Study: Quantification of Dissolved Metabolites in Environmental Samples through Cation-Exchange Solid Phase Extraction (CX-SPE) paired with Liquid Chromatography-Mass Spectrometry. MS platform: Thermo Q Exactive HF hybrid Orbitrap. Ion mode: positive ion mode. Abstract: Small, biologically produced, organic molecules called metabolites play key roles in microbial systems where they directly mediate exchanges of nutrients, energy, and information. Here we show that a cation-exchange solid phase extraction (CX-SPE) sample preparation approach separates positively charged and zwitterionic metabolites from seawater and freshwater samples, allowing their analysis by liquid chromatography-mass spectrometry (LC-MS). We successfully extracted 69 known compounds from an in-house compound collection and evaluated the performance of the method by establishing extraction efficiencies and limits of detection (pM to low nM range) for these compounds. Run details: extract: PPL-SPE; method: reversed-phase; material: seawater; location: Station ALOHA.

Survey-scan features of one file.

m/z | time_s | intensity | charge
247.166 | 56 | 2.7e5 | -
330.166 | 56 | 2.4e5 | -
273.145 | 56 | 2.4e5 | -
153.055 | 56 | 1.9e5 | -
385.125 | 56 | 1.9e5 | -
243.059 | 56 | 1.9e5 | -
167.081 | 56 | 1.8e5 | -
284.150 | 56 | 1.5e5 | -
288.108 | 56 | 1.4e5 | -
304.103 | 56 | 1.4e5 | -
200.103 | 56 | 1.4e5 | -
152.057 | 56 | 1.4e5 | -
286.092 | 56 | 1.1e5 | -
133.086 | 56 | 3.2e5 | -
154.050 | 56 | 3.0e5 | -
245.100 | 56 | 3.0e5 | -
235.049 | 56 | 2.7e5 | -
282.120 | 56 | 2.4e5 | -
240.123 | 56 | 1.9e5 | -
213.087 | 56 | 1.9e5 | -
169.035 | 56 | 1.9e5 | -
104.031 | 56 | 1.4e5 | -
334.114 | 56 | 1.4e5 | -
353.098 | 56 | 1.4e5 | -
413.120 | 56 | 1.2e5 | -
357.093 | 56 | 1.2e5 | -
210.134 | 56 | 5.3e5 | -
103.039 | 56 | 2.5e5 | -
147.065 | 56 | 1.7e5 | -
189.053 | 56 | 1.6e5 | -
119.071 | 56 | 1.4e5 | -
277.126 | 56 | 1.2e5 | -
290.087 | 56 | 1.2e5 | -
128.071 | 57 | 3.0e5 | -
145.097 | 57 | 2.3e5 | -
243.084 | 57 | 1.6e5 | -
132.066 | 57 | 1.4e5 | -
256.118 | 57 | 3.8e5 | -
175.097 | 57 | 2.2e5 | -
226.144 | 57 | 2.0e5 | -
256.176 | 57 | 1.8e5 | -
183.113 | 57 | 1.6e5 | -
295.093 | 57 | 1.1e5 | -
124.041 | 57 | 1.7e5 | -
189.123 | 57 | 1.6e5 | -
129.020 | 57 | 1.2e5 | -
343.150 | 57 | 1.0e5 | -
201.037 | 57 | 9.6e4 | -
381.130 | 57 | 9.3e4 | -
307.129 | 57 | 9.1e4 | -
250.108 | 58 | 3.3e5 | -
222.113 | 58 | 2.7e5 | -
149.071 | 58 | 2.4e5 | -
162.091 | 58 | 1.6e5 | -
141.091 | 58 | 1.3e5 | -
156.065 | 58 | 1.1e5 | -
311.088 | 58 | 1.1e5 | -
308.125 | 58 | 7.3e4 | -
208.118 | 58 | 4.1e5 | -
170.081 | 58 | 4.1e5 | -
109.076 | 58 | 3.3e5 | -
230.100 | 58 | 3.2e5 | -
327.119 | 58 | 3.1e5 | -
162.033 | 58 | 2.8e5 | -
140.082 | 58 | 1.6e5 | -
195.959 | 58 | 1.5e5 | -
262.050 | 58 | 1.3e5 | -
366.130 | 58 | 1.1e5 | -
294.134 | 58 | 9.0e4 | -
183.065 | 58 | 9.0e4 | -
152.039 | 58 | 7.6e4 | -
425.119 | 58 | 7.6e4 | -
395.109 | 58 | 6.9e4 | -
168.138 | 58 | 4.4e5 | -
218.975 | 58 | 3.5e5 | -
128.107 | 58 | 2.8e5 | -
220.118 | 58 | 2.5e5 | -
161.081 | 58 | 2.2e5 | -
202.997 | 58 | 1.2e5 | -
234.134 | 58 | 1.1e5 | -
280.155 | 58 | 1.1e5 | -
330.082 | 58 | 7.5e4 | -
243.105 | 59 | 3.2e5 | -
177.055 | 59 | 2.2e5 | -
257.161 | 59 | 1.6e5 | -
193.097 | 59 | 1.0e5 | -
326.181 | 59 | 9.7e4 | -
228.105 | 59 | 9.6e4 | -
411.104 | 59 | 9.5e4 | -
359.145 | 59 | 7.4e4 | -
164.107 | 59 | 2.2e5 | -
126.128 | 59 | 1.8e5 | -
194.018 | 59 | 1.3e5 | -
292.139 | 59 | 1.3e5 | -
259.165 | 59 | 9.6e4 | -
153.066 | 59 | 9.4e4 | -
165.055 | 59 | 4.6e5 | -
180.102 | 59 | 4.4e5 | -
169.097 | 59 | 1.7e5 | -
119.049 | 59 | 1.5e5 | -
147.044 | 59 | 1.2e5 | -
107.086 | 59 | 9.6e4 | -
156.984 | 59 | 8.7e4 | -
127.087 | 59 | 7.8e4 | -
174.149 | 60 | 3.2e5 | -
211.108 | 60 | 2.6e5 | -
272.124 | 60 | 2.5e5 | -
192.102 | 60 | 1.8e5 | -
200.165 | 60 | 1.3e5 | -
298.165 | 60 | 1.3e5 | -
185.165 | 60 | 1.2e5 | -
312.156 | 60 | 1.1e5 | -
233.150 | 60 | 1.0e5 | -
320.171 | 60 | 1.0e5 | -
337.147 | 60 | 1.0e5 | -
159.065 | 60 | 8.3e4 | -
291.155 | 60 | 2.7e5 | -
186.076 | 60 | 1.7e5 | -
280.118 | 60 | 1.3e5 | -
229.155 | 60 | 9.2e4 | -
327.155 | 60 | 8.7e4 | -
146.030 | 60 | 8.0e4 | -
132.004 | 60 | 8.0e4 | -
122.060 | 60 | 4.0e5 | -
270.191 | 60 | 3.8e5 | -
146.060 | 60 | 2.1e5 | -
192.123 | 60 | 1.1e5 | -
275.160 | 60 | 7.9e4 | -
166.050 | 60 | 2.7e5 | -
125.071 | 60 | 2.1e5 | -
143.068 | 60 | 2.0e5 | -
164.067 | 60 | 1.7e5 | -
143.082 | 60 | 9.2e4 | -
273.127 | 60 | 8.3e4 | -
109.102 | 60 | 8.0e4 | -
196.133 | 61 | 3.4e5 | -
261.095 | 61 | 3.2e5 | -
218.139 | 61 | 2.8e5 | -
120.056 | 61 | 1.3e5 | -
101.071 | 61 | 1.1e5 | -
351.119 | 61 | 1.1e5 | -
339.155 | 61 | 1.1e5 | -
279.134 | 61 | 9.6e4 | -
282.191 | 61 | 9.3e4 | -
214.253 | 61 | 8.0e4 | -
90.948 | 61 | 7.7e4 | -
118.035 | 61 | 7.4e4 | -
378.140 | 61 | 7.1e4 | -
337.140 | 61 | 7.0e4 | -
157.047 | 61 | 4.3e5 | -
240.160 | 61 | 3.1e5 | -
286.165 | 61 | 2.0e5 | -
135.065 | 61 | 1.7e5 | -
239.113 | 61 | 1.4e5 | -
103.039 | 61 | 1.1e5 | -
241.155 | 61 | 1.0e5 | -
287.110 | 61 | 8.6e4 | -
275.124 | 61 | 8.1e4 | -
195.113 | 61 | 7.5e4 | -
93.045 | 61 | 4.5e5 | -
252.123 | 61 | 2.3e5 | -
292.176 | 61 | 8.6e4 | -
141.006 | 61 | 7.8e4 | -
355.114 | 62 | 2.4e5 | -
222.124 | 62 | 2.3e5 | -
122.547 | 62 | 2.2e5 | -
274.140 | 62 | 2.0e5 | -
341.135 | 62 | 1.9e5 | -
174.113 | 62 | 1.5e5 | -
302.087 | 62 | 1.4e5 | -
249.100 | 62 | 1.3e5 | -
159.149 | 62 | 9.8e4 | -
91.028 | 62 | 9.0e4 | -
179.037 | 62 | 8.6e4 | -
167.082 | 62 | 2.2e5 | -
186.149 | 62 | 2.1e5 | -
228.160 | 62 | 2.0e5 | -
222.134 | 62 | 1.6e5 | -
284.171 | 62 | 1.6e5 | -
344.098 | 62 | 1.2e5 | -
249.134 | 62 | 1.2e5 | -
260.002 | 62 | 1.2e5 | -
276.144 | 62 | 1.1e5 | -
321.202 | 62 | 1.0e5 | -
162.113 | 62 | 9.8e4 | -
234.113 | 62 | 9.7e4 | -
319.158 | 62 | 9.6e4 | -
249.124 | 62 | 9.1e4 | -
384.141 | 62 | 8.2e4 | -
343.150 | 62 | 7.4e4 | -
302.181 | 62 | 4.9e5 | -
330.213 | 62 | 3.0e5 | -
323.218 | 62 | 2.8e5 | -
172.956 | 62 | 2.7e5 | -
141.047 | 62 | 1.6e5 | -
184.097 | 62 | 1.4e5 | -
263.139 | 62 | 1.3e5 | -
331.100 | 62 | 1.2e5 | -
193.134 | 62 | 1.1e5 | -
212.092 | 62 | 8.8e4 | -
